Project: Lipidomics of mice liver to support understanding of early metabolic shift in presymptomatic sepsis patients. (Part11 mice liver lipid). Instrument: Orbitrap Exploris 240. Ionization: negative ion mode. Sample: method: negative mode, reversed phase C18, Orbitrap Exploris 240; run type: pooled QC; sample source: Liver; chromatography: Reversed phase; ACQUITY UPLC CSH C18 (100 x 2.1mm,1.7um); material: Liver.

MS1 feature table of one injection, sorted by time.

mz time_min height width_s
299.002 2.12 3.0e5 5
346.018 2.12 1.7e5 14
454.134 2.14 1.6e6 7
493.242 2.14 4.6e5 13
671.099 2.14 3.7e5 3
523.061 2.14 3.5e5 5
672.100 2.14 2.6e5 3
300.026 2.15 4.1e5 3
431.032 2.15 3.3e5 6
301.023 2.15 2.3e5 7
638.834 2.15 1.6e5 12
666.536 2.16 1.2e6 3
417.244 2.16 9.1e5 5
447.064 2.16 7.1e5 5
495.221 2.16 5.5e5 5
421.226 2.16 5.1e5 4
242.943 2.16 5.0e5 77
311.169 2.16 4.3e5 5
325.184 2.16 4.3e5 5
502.859 2.16 3.7e5 18
513.226 2.16 3.2e5 5
357.014 2.16 2.3e5 5
803.397 2.16 2.3e5 4
683.505 2.16 2.2e5 3
474.192 2.16 2.0e5 5
277.184 2.16 1.9e5 5
310.870 2.16 1.7e5 20
801.400 2.16 1.7e5 4
459.291 2.16 1.6e5 5
429.266 2.16 1.6e5 5
224.027 2.17 6.9e5 5
225.025 2.17 5.1e5 5
373.045 2.17 4.9e5 6
429.195 2.17 2.9e5 4
339.200 2.17 2.6e5 5
297.153 2.17 2.6e5 4
575.196 2.17 1.9e5 5
731.508 2.17 1.7e5 5
464.163 2.18 3.5e5 5
456.131 2.19 1.0e6 7
455.138 2.19 3.4e5 7
310.931 2.19 1.8e5 16
490.111 2.20 5.7e5 4
221.025 2.20 3.8e5 14
465.207 2.20 3.0e5 4
489.245 2.20 2.2e5 3
517.240 2.20 1.9e5 4
303.233 2.21 1.1e6 4
584.078 2.21 9.2e5 3
515.190 2.21 3.2e5 3
1043.173 2.21 2.4e5 3
432.160 2.21 2.3e5 3
655.062 2.22 7.1e5 3
609.056 2.22 2.7e5 3
294.885 2.22 1.9e5 15
623.090 2.23 1.0e6 3
591.118 2.23 9.4e5 3
655.977 2.23 6.5e5 4
645.947 2.23 4.4e5 3
711.072 2.23 4.1e5 6
666.005 2.23 2.2e5 4
785.092 2.24 8.0e5 5
670.029 2.24 6.1e5 5
660.000 2.24 3.9e5 5
680.057 2.24 3.4e5 5
717.104 2.24 2.0e5 5
631.986 2.24 1.7e5 3
707.076 2.25 7.4e5 4
805.992 2.25 7.4e5 3
734.095 2.25 5.5e5 4
816.022 2.25 2.8e5 3
219.845 2.25 2.7e5 5
755.115 2.25 1.6e5 5
797.962 2.27 3.4e5 4
795.964 2.27 2.8e5 4
341.049 2.27 2.7e5 5
796.965 2.27 2.4e5 4
759.074 2.27 2.3e5 3
683.058 2.28 1.4e6 3
447.063 2.28 1.4e6 5
672.004 2.28 4.3e5 3
663.973 2.28 3.6e5 3
681.095 2.28 3.4e5 4
661.977 2.28 2.6e5 3
693.950 2.28 2.6e5 3
299.002 2.28 2.5e5 7
691.952 2.28 2.3e5 3
221.842 2.28 1.6e5 6
573.090 2.29 2.9e5 3
627.118 2.29 2.1e5 3
608.987 2.31 7.0e5 3
589.976 2.32 1.6e6 4
544.038 2.32 1.2e6 5
606.038 2.32 1.1e6 7
545.039 2.32 8.1e5 5
533.118 2.33 1.3e6 6
591.137 2.33 9.1e5 3
534.118 2.33 7.9e5 5
590.063 2.33 7.6e5 3
627.067 2.34 1.2e6 6
645.073 2.34 9.1e5 5
525.111 2.34 8.1e5 5
372.901 2.34 6.1e5 8
201.071 2.35 1.4e6 5
371.065 2.35 1.3e6 5
551.147 2.35 8.1e5 5
227.497 2.35 7.6e5 4
524.111 2.37 1.7e6 7
567.088 2.39 1.2e6 3
521.083 2.39 7.9e5 3
785.092 2.40 1.4e6 3
569.085 2.40 3.5e5 3
447.082 2.40 2.3e5 3
373.045 2.41 1.3e6 4
707.076 2.41 1.1e6 3
445.084 2.41 9.5e5 4
857.324 2.41 5.7e5 3
711.071 2.41 4.5e5 5
734.095 2.41 4.4e5 3
859.325 2.41 2.8e5 3
795.964 2.41 2.6e5 3
375.042 2.41 2.3e5 4
311.169 2.41 2.3e5 6
652.044 2.41 2.2e5 3
595.095 2.42 1.8e6 4
787.065 2.42 1.7e6 3
631.986 2.42 8.0e5 4
642.015 2.42 7.1e5 3
571.111 2.42 5.6e5 3
805.993 2.42 4.0e5 3
683.055 2.42 3.4e5 3
637.142 2.42 3.3e5 3
623.955 2.42 2.6e5 3
621.957 2.42 2.2e5 3
759.074 2.42 2.0e5 2
701.085 2.42 1.8e5 3
670.028 2.43 8.7e5 5
659.999 2.43 6.8e5 4
680.056 2.43 3.9e5 4
663.996 2.43 2.4e5 4
325.184 2.43 1.8e5 28
607.061 2.44 1.9e5 3
547.092 2.49 6.5e5 4
221.025 2.49 3.1e5 28
711.071 2.54 4.9e5 11
681.096 2.54 2.9e5 5
579.061 2.58 3.2e5 3
615.955 2.58 2.6e5 5
625.984 2.58 2.3e5 5
228.960 2.59 1.6e5 26
256.955 2.60 8.8e5 28
547.092 2.62 5.7e5 5
670.028 2.64 4.3e5 4
207.837 2.64 1.9e5 25
671.099 2.66 4.2e5 5
341.049 2.66 3.2e5 27
787.065 2.66 1.8e5 5
465.304 2.68 5.0e5 4
221.842 2.70 2.6e5 26
757.073 2.75 2.0e5 5
205.840 2.75 1.7e5 28
547.092 2.77 3.0e5 4
659.999 2.78 3.5e5 5
445.085 2.78 1.8e5 5
419.180 2.78 1.6e5 4
670.028 2.79 7.0e5 5
680.057 2.79 2.7e5 5
210.950 2.80 1.0e6 28
219.845 2.80 3.8e5 25
493.242 2.80 3.5e5 28
299.002 2.82 2.9e5 27
712.071 2.84 1.6e5 4
747.114 2.86 1.6e5 3
373.045 2.87 1.9e5 2
697.127 2.88 7.7e5 9
771.992 2.88 6.4e5 8
508.122 2.88 4.0e5 7
794.109 2.88 3.9e5 8
770.131 2.89 5.2e5 5
672.149 2.89 4.2e5 6
699.124 2.90 7.6e5 8
570.846 2.90 4.6e5 10
227.493 2.90 3.8e5 6
827.085 2.90 3.4e5 4
635.150 2.91 1.5e6 5
433.102 2.91 1.4e6 4
201.071 2.91 1.1e6 5
203.074 2.91 7.6e5 4
689.137 2.91 6.7e5 6
315.057 2.91 6.4e5 5
709.077 2.91 6.1e5 5
285.065 2.91 5.5e5 6
698.129 2.91 4.5e5 9
767.154 2.91 4.1e5 4
773.990 2.91 4.0e5 5
462.116 2.91 3.8e5 12
691.135 2.91 3.5e5 6
795.108 2.91 3.4e5 6
740.012 2.91 3.0e5 9
699.049 2.91 3.0e5 7
